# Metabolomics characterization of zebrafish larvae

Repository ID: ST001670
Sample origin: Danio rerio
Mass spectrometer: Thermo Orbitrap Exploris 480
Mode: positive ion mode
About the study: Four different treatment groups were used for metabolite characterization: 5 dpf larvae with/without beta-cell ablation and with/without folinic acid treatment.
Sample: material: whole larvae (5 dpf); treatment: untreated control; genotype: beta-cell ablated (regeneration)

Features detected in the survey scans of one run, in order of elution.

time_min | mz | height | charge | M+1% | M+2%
6.23 | 370.086 | 1.7e5 | - | - | -
6.23 | 489.231 | 1.5e5 | - | - | -
6.23 | 87.027 | 1.3e5 | - | - | -
6.23 | 312.119 | 1.3e5 | - | - | -
6.23 | 258.169 | 1.3e5 | - | - | -
6.23 | 346.088 | 1.2e5 | - | - | -
6.23 | 644.401 | 1.2e5 | - | - | -
6.23 | 253.082 | 1.2e5 | - | - | -
6.23 | 169.061 | 1.1e5 | - | - | -
6.23 | 365.192 | 1.0e5 | - | - | -
6.23 | 393.175 | 8.4e4 | - | - | -
6.24 | 377.146 | 7.7e5 | 1 | 19 | -
6.24 | 332.331 | 7.6e5 | 1 | 30 | -
6.24 | 379.159 | 7.2e5 | 1 | 19 | -
6.24 | 704.274 | 5.2e5 | 1 | 37 | -
6.24 | 216.044 | 4.7e5 | - | - | -
6.24 | 457.146 | 3.9e5 | - | - | -
6.24 | 165.076 | 2.4e5 | - | - | -
6.24 | 399.260 | 2.4e5 | - | - | -
6.24 | 255.134 | 2.1e5 | - | - | -
6.24 | 416.250 | 2.1e5 | - | - | -
6.24 | 302.117 | 2.1e5 | - | - | -
6.24 | 176.092 | 1.8e5 | - | - | -
6.24 | 289.139 | 1.7e5 | - | - | -
6.24 | 203.103 | 1.6e5 | - | - | -
6.24 | 301.096 | 1.5e5 | - | - | -
6.24 | 275.171 | 1.5e5 | - | - | -
6.24 | 304.300 | 1.4e5 | - | - | -
6.24 | 153.041 | 1.3e5 | - | - | -
6.24 | 542.355 | 1.3e5 | - | - | -
6.24 | 252.038 | 1.3e5 | - | - | -
6.24 | 329.127 | 1.2e5 | - | - | -
6.24 | 182.081 | 1.2e5 | - | - | -
6.24 | 146.081 | 1.0e5 | - | - | -
6.24 | 385.106 | 1.0e5 | - | - | -
6.24 | 133.072 | 1.0e5 | - | - | -
6.24 | 340.150 | 1.0e5 | - | - | -
6.24 | 332.109 | 9.6e4 | - | - | -
6.24 | 333.123 | 9.5e4 | - | - | -
6.24 | 86.060 | 9.2e4 | - | - | -
6.24 | 379.136 | 9.1e4 | - | - | -
6.24 | 310.083 | 9.0e4 | - | - | -
6.24 | 158.051 | 8.2e4 | - | - | -
6.24 | 395.132 | 8.1e4 | - | - | -
6.24 | 493.266 | 7.8e4 | - | - | -
6.25 | 192.069 | 4.2e5 | - | - | -
6.25 | 399.338 | 2.7e5 | 1 | 29 | -
6.25 | 281.161 | 2.3e5 | - | - | -
6.25 | 227.102 | 2.3e5 | - | - | -
6.25 | 443.287 | 1.8e5 | - | - | -
6.25 | 374.203 | 1.7e5 | - | - | -
6.25 | 316.223 | 1.6e5 | - | - | -
6.25 | 284.331 | 1.4e5 | - | - | -
6.25 | 372.135 | 1.3e5 | - | - | -
6.25 | 330.337 | 1.3e5 | - | - | -
6.25 | 239.099 | 1.2e5 | - | - | -
6.25 | 219.076 | 9.6e4 | - | - | -
6.25 | 301.077 | 8.4e4 | - | - | -
6.25 | 244.093 | 8.0e4 | - | - | -
6.27 | 342.239 | 6.2e5 | 1 | 22 | -
6.27 | 196.064 | 3.1e5 | - | - | -
6.27 | 267.134 | 3.1e5 | - | - | -
6.27 | 319.246 | 2.9e5 | - | - | -
6.27 | 402.358 | 2.7e5 | 1 | 32 | -
6.27 | 219.098 | 2.7e5 | - | - | -
6.27 | 299.105 | 2.5e5 | - | - | -
6.27 | 372.347 | 2.4e5 | 1 | 31 | -
6.27 | 312.155 | 2.1e5 | - | - | -
6.27 | 212.067 | 1.7e5 | - | - | -
6.27 | 285.083 | 1.6e5 | - | - | -
6.27 | 508.277 | 1.6e5 | - | - | -
6.27 | 459.129 | 1.6e5 | - | - | -
6.27 | 200.092 | 1.4e5 | - | - | -
6.27 | 346.311 | 1.0e5 | - | - | -
6.27 | 306.145 | 8.8e4 | - | - | -
6.27 | 241.080 | 8.6e4 | - | - | -
6.27 | 213.160 | 8.4e4 | - | - | -
6.27 | 318.242 | 8.1e4 | - | - | -
6.28 | 223.108 | 7.2e5 | - | - | -
6.28 | 362.287 | 2.9e5 | - | - | -
6.28 | 252.073 | 2.2e5 | - | - | -
6.28 | 205.071 | 1.9e5 | - | - | -
6.28 | 168.072 | 1.7e5 | - | - | -
6.28 | 373.245 | 1.7e5 | - | - | -
6.28 | 275.143 | 1.7e5 | - | - | -
6.28 | 261.154 | 1.5e5 | - | - | -
6.28 | 431.105 | 1.5e5 | 1 | 42 | -
6.28 | 398.191 | 1.2e5 | - | - | -
6.28 | 350.260 | 1.1e5 | - | - | -
6.28 | 452.350 | 1.1e5 | - | - | -
6.28 | 428.373 | 8.6e4 | - | - | -
6.28 | 171.071 | 8.5e4 | - | - | -
6.28 | 162.058 | 8.2e4 | - | - | -
6.28 | 338.171 | 8.0e4 | - | - | -
6.28 | 398.363 | 7.8e4 | - | - | -
6.28 | 167.069 | 7.6e4 | - | - | -
6.29 | 319.140 | 7.2e5 | 1 | 18 | -
6.29 | 476.250 | 4.1e5 | 1 | 25 | -
6.29 | 351.337 | 3.5e5 | - | - | -
6.29 | 332.218 | 3.1e5 | - | - | -
6.29 | 226.097 | 3.0e5 | - | - | -
6.29 | 397.129 | 2.8e5 | - | - | -
6.29 | 236.139 | 1.9e5 | - | - | -
6.29 | 439.292 | 1.6e5 | - | - | -
6.29 | 275.160 | 1.3e5 | - | - | -
6.29 | 182.067 | 1.3e5 | - | - | -
6.29 | 345.138 | 1.3e5 | - | - | -
6.29 | 455.240 | 1.2e5 | - | - | -
6.29 | 286.311 | 1.1e5 | - | - | -
6.29 | 267.153 | 1.1e5 | - | - | -
6.29 | 226.119 | 1.1e5 | - | - | -
6.29 | 361.284 | 8.8e4 | - | - | -
6.29 | 233.095 | 8.5e4 | - | - | -
6.29 | 261.145 | 8.2e4 | - | - | -
6.29 | 478.266 | 7.6e4 | - | - | -
6.30 | 387.260 | 7.0e5 | 1 | 22 | -
6.30 | 253.118 | 6.2e5 | 1 | 16 | -
6.30 | 188.128 | 4.0e5 | 1 | 12 | -
6.30 | 288.192 | 3.8e5 | - | - | -
6.30 | 183.186 | 3.2e5 | - | - | -
6.30 | 459.282 | 2.9e5 | 1 | 18 | -
6.30 | 298.097 | 2.8e5 | - | - | -
6.30 | 263.139 | 2.8e5 | - | - | -
6.30 | 272.186 | 2.7e5 | - | - | -
6.30 | 318.202 | 2.5e5 | - | - | -
6.30 | 304.226 | 2.4e5 | - | - | -
6.30 | 224.057 | 2.3e5 | - | - | -
6.30 | 221.096 | 1.5e5 | - | - | -
6.30 | 346.055 | 1.4e5 | - | - | -
6.30 | 306.049 | 1.2e5 | - | - | -
6.30 | 225.090 | 1.2e5 | - | - | -
6.30 | 409.242 | 1.0e5 | - | - | -
6.30 | 260.222 | 1.0e5 | - | - | -
6.30 | 285.102 | 9.5e4 | - | - | -
6.30 | 155.054 | 9.2e4 | - | - | -
6.30 | 304.187 | 9.1e4 | - | - | -
6.30 | 335.240 | 8.7e4 | - | - | -
6.30 | 188.092 | 8.1e4 | - | - | -
6.31 | 353.353 | 5.5e5 | 1 | 29 | -
6.31 | 294.145 | 5.0e5 | 1 | 17 | -
6.31 | 229.182 | 4.2e5 | - | - | -
6.31 | 274.274 | 3.5e5 | 1 | 19 | -
6.31 | 425.229 | 9.4e4 | - | - | -
6.31 | 228.179 | 8.9e4 | - | - | -
6.31 | 130.050 | 8.5e4 | - | - | -
6.31 | 283.140 | 8.4e4 | - | - | -
6.31 | 865.626 | 8.1e4 | - | - | -
6.32 | 112.051 | 4.5e5 | - | - | -
6.32 | 328.223 | 3.6e5 | 1 | 18 | -
6.32 | 408.122 | 2.7e5 | - | - | -
6.32 | 252.123 | 2.7e5 | - | - | -
6.32 | 487.288 | 1.0e5 | - | - | -
6.32 | 430.389 | 8.9e4 | - | - | -
6.33 | 213.116 | 4.4e5 | 1 | 14 | -
6.33 | 292.129 | 2.2e5 | - | - | -
6.33 | 202.038 | 1.9e5 | - | - | -
6.33 | 251.106 | 1.5e5 | - | - | -
6.33 | 199.144 | 1.2e5 | - | - | -
6.33 | 347.268 | 1.1e5 | - | - | -
6.33 | 205.041 | 8.5e4 | - | - | -
6.33 | 119.061 | 7.9e4 | - | - | -
6.33 | 412.209 | 7.9e4 | - | - | -
6.34 | 274.101 | 2.7e5 | 1 | 15 | -
6.34 | 296.158 | 2.0e5 | - | - | -
6.34 | 355.369 | 1.9e5 | - | - | -
6.34 | 410.129 | 1.3e5 | - | - | -
6.34 | 230.059 | 1.1e5 | - | - | -
6.36 | 389.149 | 4.7e5 | 1 | 24 | -
6.36 | 314.208 | 2.9e5 | 1 | 16 | -
6.36 | 315.127 | 2.4e5 | - | - | -
6.36 | 238.107 | 1.3e5 | - | - | -
6.36 | 385.244 | 8.7e4 | - | - | -
6.36 | 231.116 | 8.4e4 | - | - | -
6.36 | 361.152 | 7.7e4 | - | - | -
6.37 | 247.094 | 6.9e5 | 1 | 14 | -
6.37 | 174.185 | 3.3e5 | - | - | -
6.37 | 403.198 | 3.1e5 | 1 | 20 | -
6.37 | 546.488 | 2.5e5 | 1 | 38 | -
6.37 | 280.129 | 2.3e5 | - | - | -
6.37 | 829.555 | 1.9e5 | - | - | -
6.37 | 337.143 | 1.8e5 | - | - | -
6.37 | 252.109 | 1.5e5 | - | - | -
6.37 | 245.177 | 1.4e5 | - | - | -
6.37 | 270.120 | 1.3e5 | - | - | -
6.37 | 304.212 | 1.2e5 | - | - | -
6.37 | 305.113 | 1.2e5 | - | - | -
6.37 | 411.131 | 1.1e5 | - | - | -
6.37 | 290.171 | 1.1e5 | - | - | -
6.37 | 222.112 | 8.1e4 | - | - | -
6.38 | 245.092 | 3.7e5 | 1 | 15 | -
6.38 | 276.070 | 3.2e5 | - | - | -
6.38 | 318.081 | 2.2e5 | - | - | -
6.38 | 283.129 | 1.4e5 | - | - | -
6.38 | 152.047 | 1.2e5 | - | - | -
6.38 | 219.134 | 9.4e4 | - | - | -
6.38 | 271.090 | 9.3e4 | - | - | -
6.38 | 305.203 | 9.0e4 | - | - | -
6.38 | 312.265 | 8.6e4 | - | - | -
6.38 | 159.092 | 8.5e4 | - | - | -
6.38 | 284.100 | 8.4e4 | - | - | -
